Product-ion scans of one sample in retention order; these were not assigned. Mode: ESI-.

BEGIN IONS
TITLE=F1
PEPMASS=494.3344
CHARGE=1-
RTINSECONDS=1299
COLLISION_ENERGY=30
61.9841 13
61.9871 100
103.9501 8
424.9900 7
END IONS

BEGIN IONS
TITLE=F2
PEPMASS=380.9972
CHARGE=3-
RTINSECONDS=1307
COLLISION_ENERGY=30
91.5728 98
91.5783 100
92.1014 47
104.2286 56
110.9789 46
133.4987 50
165.4902 55
174.9550 90
192.4730 58
246.0836 57
380.9938 72
606.1299 62
END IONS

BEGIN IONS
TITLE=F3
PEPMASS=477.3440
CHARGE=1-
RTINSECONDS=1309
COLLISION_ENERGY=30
61.9875 100
75.0984 79
231.0020 95
352.9762 92
END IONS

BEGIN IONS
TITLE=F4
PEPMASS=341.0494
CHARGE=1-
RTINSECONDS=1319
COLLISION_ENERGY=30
77.9898 13
98.9656 15
223.0580 31
239.0524 21
251.0536 39
267.0484 31
291.1314 15
295.0434 48
313.0549 100
314.0569 17
END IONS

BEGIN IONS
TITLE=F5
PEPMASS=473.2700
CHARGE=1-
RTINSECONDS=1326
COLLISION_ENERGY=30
79.9599 4
101.0178 5
145.0072 60
165.1102 5
188.9976 100
192.8731 5
225.9575 5
473.2700 69
END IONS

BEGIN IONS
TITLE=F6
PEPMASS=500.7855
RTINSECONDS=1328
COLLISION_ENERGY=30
64.8901 19
67.9186 20
136.1578 21
188.9683 100
283.2631 46
339.2189 69
352.8523 23
369.1937 25
381.8562 22
383.2092 65
427.1970 33
END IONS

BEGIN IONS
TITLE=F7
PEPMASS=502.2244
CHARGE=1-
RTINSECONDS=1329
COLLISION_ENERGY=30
102.9474 16
103.9188 42
104.9267 20
146.9372 40
146.9738 32
190.9639 100
222.9546 14
283.2642 66
341.2148 73
342.2192 16
371.1888 22
385.2053 55
429.1947 44
502.2242 36
END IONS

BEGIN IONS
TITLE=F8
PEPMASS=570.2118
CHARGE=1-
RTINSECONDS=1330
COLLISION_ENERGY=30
66.9366 13
103.9187 20
104.9263 15
146.9734 15
190.9644 100
219.7735 15
236.8064 15
283.2643 24
341.2137 51
371.1883 16
385.2047 56
429.1935 31
502.2232 80
503.2243 20
END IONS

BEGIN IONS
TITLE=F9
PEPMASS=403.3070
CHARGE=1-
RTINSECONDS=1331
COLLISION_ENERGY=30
61.5442 44
67.5074 47
67.6008 55
82.1523 49
91.5722 100
91.5781 94
97.6913 48
102.1832 48
103.6191 57
134.3216 47
145.7079 59
258.4377 54
END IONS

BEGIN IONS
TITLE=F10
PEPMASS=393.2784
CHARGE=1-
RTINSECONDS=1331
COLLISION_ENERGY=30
65.5252 60
68.7590 46
76.2361 52
87.8328 50
91.5726 100
91.5785 90
152.1951 58
243.6161 49
END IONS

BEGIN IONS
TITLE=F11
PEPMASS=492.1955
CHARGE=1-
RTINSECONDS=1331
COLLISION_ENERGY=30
103.9189 18
140.0484 12
141.9114 11
155.9540 11
164.9956 10
178.9193 11
180.9350 48
280.1506 10
314.6574 14
375.1755 100
376.1778 19
419.1650 31
483.2195 13
492.1939 25
END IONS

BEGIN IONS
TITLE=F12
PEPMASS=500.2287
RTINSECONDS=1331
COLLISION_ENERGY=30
102.9473 16
103.9190 12
146.9371 100
162.9320 14
188.9680 35
190.9274 52
218.8676 29
236.8790 24
262.8580 11
280.8683 29
283.2639 17
339.2198 18
383.2083 18
427.1981 12
END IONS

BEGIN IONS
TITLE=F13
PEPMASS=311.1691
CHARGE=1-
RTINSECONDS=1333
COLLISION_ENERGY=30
68.9850 4
135.1752 5
148.9915 4
183.0114 7
248.0086 4
311.1686 100
END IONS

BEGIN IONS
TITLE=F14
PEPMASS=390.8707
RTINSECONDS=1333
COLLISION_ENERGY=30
59.6422 22
68.4396 24
88.3249 29
91.5769 100
94.4737 26
99.9242 37
158.6346 28
237.1966 30
346.2262 28
END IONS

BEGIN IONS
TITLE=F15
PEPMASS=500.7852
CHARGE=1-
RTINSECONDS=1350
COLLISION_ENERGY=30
90.0358 73
160.8268 82
230.1706 78
364.1482 100
END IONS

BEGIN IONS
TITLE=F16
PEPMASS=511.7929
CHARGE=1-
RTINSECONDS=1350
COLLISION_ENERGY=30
66.5996 23
67.8548 27
71.5798 27
79.3811 28
88.9713 23
90.8009 25
91.5772 100
143.6294 26
197.4965 26
200.5634 27
208.5680 29
297.5676 28
END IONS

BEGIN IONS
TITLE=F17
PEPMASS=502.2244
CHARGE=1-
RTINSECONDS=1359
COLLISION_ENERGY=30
102.9473 36
103.9188 35
104.9267 14
118.9422 16
146.9373 100
146.9736 17
190.9274 28
190.9638 41
218.8673 25
236.8784 19
283.2642 46
341.2147 46
371.1886 16
385.2055 30
END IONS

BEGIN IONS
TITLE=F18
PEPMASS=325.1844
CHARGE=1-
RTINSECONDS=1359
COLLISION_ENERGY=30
98.9750 3
155.8488 3
178.9372 3
183.0111 9
186.8521 4
307.8405 4
325.1844 100
END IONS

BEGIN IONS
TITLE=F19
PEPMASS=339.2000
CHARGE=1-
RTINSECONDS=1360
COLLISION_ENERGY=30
63.0310 6
102.9474 26
146.9372 21
339.2000 100
END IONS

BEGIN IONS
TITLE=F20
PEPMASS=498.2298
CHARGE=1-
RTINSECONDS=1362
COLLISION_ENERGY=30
99.9242 15
102.9473 30
103.9187 11
115.9192 6
118.9424 13
146.9373 100
162.9326 12
185.9613 16
190.9276 30
212.8785 6
218.8680 12
236.8782 11
280.8684 11
283.2648 12
END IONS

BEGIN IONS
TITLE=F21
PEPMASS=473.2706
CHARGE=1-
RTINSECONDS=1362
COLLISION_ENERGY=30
145.0075 60
188.9976 100
324.8376 11
473.2705 97
END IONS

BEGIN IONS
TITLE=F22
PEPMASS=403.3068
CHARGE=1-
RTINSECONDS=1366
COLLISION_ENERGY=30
74.0328 91
141.8636 93
202.9442 88
264.8036 87
273.8978 98
300.6774 100
END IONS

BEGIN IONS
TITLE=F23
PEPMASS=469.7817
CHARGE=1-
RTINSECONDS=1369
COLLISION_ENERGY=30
50.7870 18
53.7239 18
59.6295 22
61.1524 20
91.5733 100
92.1323 21
92.9362 23
112.3711 23
125.3876 24
143.5496 23
164.6888 25
173.2246 28
233.5866 25
423.3795 27
END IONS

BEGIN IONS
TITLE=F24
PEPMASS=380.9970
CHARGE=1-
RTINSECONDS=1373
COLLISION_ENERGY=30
51.4204 42
59.3069 44
69.5471 40
71.3454 44
75.6442 46
91.5720 96
91.5780 100
99.5050 42
106.6355 44
269.8861 47
284.1106 48
END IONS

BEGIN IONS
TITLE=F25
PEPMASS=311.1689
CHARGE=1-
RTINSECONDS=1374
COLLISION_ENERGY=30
52.3414 4
52.7119 4
55.7814 4
58.6749 4
83.6349 4
91.5729 9
91.5782 6
174.9553 8
179.3817 5
183.0100 9
186.3512 5
189.3388 5
302.5715 4
311.1689 100
END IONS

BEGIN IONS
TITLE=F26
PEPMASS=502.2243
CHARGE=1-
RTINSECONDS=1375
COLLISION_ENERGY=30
103.9188 33
104.9265 29
123.9447 15
146.9736 26
190.9640 100
222.9547 17
283.2643 96
284.2675 19
341.2153 79
371.1892 28
385.2054 68
386.2055 20
429.1945 55
502.2227 31
END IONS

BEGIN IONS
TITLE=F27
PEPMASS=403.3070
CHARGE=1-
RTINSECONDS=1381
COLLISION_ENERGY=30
56.5144 35
70.0892 41
73.6533 49
86.5713 51
91.5758 100
109.5396 43
214.7697 42
END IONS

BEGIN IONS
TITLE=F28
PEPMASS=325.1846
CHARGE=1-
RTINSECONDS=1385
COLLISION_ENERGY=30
103.9190 5
123.8558 4
147.1697 4
210.9489 7
251.2526 5
279.8565 16
325.1846 100
END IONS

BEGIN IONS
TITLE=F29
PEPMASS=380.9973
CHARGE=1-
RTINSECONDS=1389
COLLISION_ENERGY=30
86.0548 78
174.9547 100
332.7884 87
END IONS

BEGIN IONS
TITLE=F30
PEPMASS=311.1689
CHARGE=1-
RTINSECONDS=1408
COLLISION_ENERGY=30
58.0745 3
77.0354 3
103.9190 5
174.9549 8
183.0108 7
283.6930 4
311.1686 100
END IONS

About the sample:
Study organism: Reticulitermes speratus
Acquired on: Q Exactive
Sample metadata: tissue: Queen food; isolate: QF_MT552; organism: Reticulitermes speratus
Accession: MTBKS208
